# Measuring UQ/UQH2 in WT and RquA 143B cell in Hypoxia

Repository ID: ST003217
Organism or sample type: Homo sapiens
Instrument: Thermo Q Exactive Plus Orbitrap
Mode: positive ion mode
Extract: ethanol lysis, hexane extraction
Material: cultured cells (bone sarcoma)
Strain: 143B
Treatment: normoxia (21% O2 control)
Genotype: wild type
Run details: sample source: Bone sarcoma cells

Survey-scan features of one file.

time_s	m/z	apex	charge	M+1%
2	681.510	6.9e4	-	-
2	800.687	4.7e4	-	-
3	857.580	5.4e4	-	-
4	614.621	6.2e4	-	-
4	838.549	4.6e4	-	-
4	859.511	4.1e4	-	-
4	800.687	5.4e4	-	-
5	862.618	4.3e4	-	-
5	779.554	1.0e5	-	-
5	738.529	9.0e4	-	-
5	859.518	4.1e4	-	-
6	885.553	5.1e4	-	-
6	862.636	4.8e4	-	-
7	862.617	4.2e4	-	-
8	846.490	5.3e4	-	-
8	817.594	5.0e4	-	-
9	882.589	4.3e4	-	-
9	858.489	4.3e4	-	-
9	664.454	5.8e4	-	-
10	788.508	9.4e4	-	-
10	738.533	1.1e5	-	-
10	800.686	7.2e4	-	-
11	862.618	4.2e4	-	-
11	788.532	1.0e5	-	-
11	779.557	9.5e4	-	-
12	855.571	4.9e4	-	-
12	814.542	1.1e5	-	-
12	884.508	4.5e4	-	-
13	739.539	6.2e4	-	-
13	817.598	5.5e4	-	-
14	802.550	5.7e4	-	-
14	817.582	4.1e4	-	-
14	838.603	5.7e4	-	-
14	739.547	7.2e4	-	-
15	862.621	5.3e4	-	-
15	775.576	7.7e4	-	-
15	788.631	7.7e4	-	-
15	799.659	1.3e5	-	-
15	805.574	1.1e5	-	-
15	788.612	5.7e4	-	-
15	813.668	1.1e5	-	-
15	846.475	6.6e4	-	-
16	859.515	4.1e4	-	-
16	813.691	1.1e5	-	-
16	779.564	8.7e4	-	-
16	788.518	6.4e4	-	-
17	888.573	4.6e4	-	-
17	799.659	1.3e5	-	-
17	838.630	6.3e4	-	-
17	800.688	8.4e4	-	-
18	779.555	7.9e4	-	-
18	789.528	6.6e4	-	-
18	850.478	4.7e4	-	-
18	664.531	4.5e4	-	-
18	765.522	7.6e4	-	-
18	905.604	5.3e4	-	-
18	788.521	6.5e4	-	-
18	847.494	4.3e4	-	-
19	799.683	1.7e5	-	-
19	885.551	5.8e4	-	-
19	771.052	4.4e4	-	-
19	859.516	4.2e4	-	-
20	876.518	4.5e4	-	-
20	864.555	5.1e4	-	-
20	664.455	4.5e4	-	-
20	817.583	5.4e4	-	-
20	905.591	5.1e4	-	-
21	764.540	9.6e4	-	-
21	850.485	4.7e4	-	-
21	862.623	4.3e4	-	-
21	910.525	4.1e4	-	-
21	817.585	5.3e4	-	-
21	862.503	4.1e4	-	-
22	788.519	6.1e4	-	-
22	789.516	5.7e4	-	-
22	764.541	1.0e5	-	-
22	850.458	5.5e4	-	-
22	911.550	4.2e4	-	-
22	799.660	1.5e5	-	-
22	862.487	5.2e4	-	-
23	803.526	5.7e4	-	-
23	854.568	4.3e4	-	-
23	858.474	4.8e4	-	-
23	823.612	6.5e4	-	-
23	859.515	5.0e4	-	-
23	792.055	4.1e4	-	-
23	909.541	4.3e4	-	-
23	863.563	8.7e4	-	-
23	854.583	6.1e4	-	-
24	838.609	6.1e4	-	-
24	884.505	5.2e4	-	-
24	858.494	5.0e4	-	-
24	910.532	4.6e4	-	-
24	854.566	4.5e4	-	-
24	761.300	4.0e4	-	-
24	754.034	4.2e4	-	-
24	850.485	5.4e4	-	-
24	775.038	4.7e4	-	-
24	838.631	7.4e4	-	-
24	850.459	5.3e4	-	-
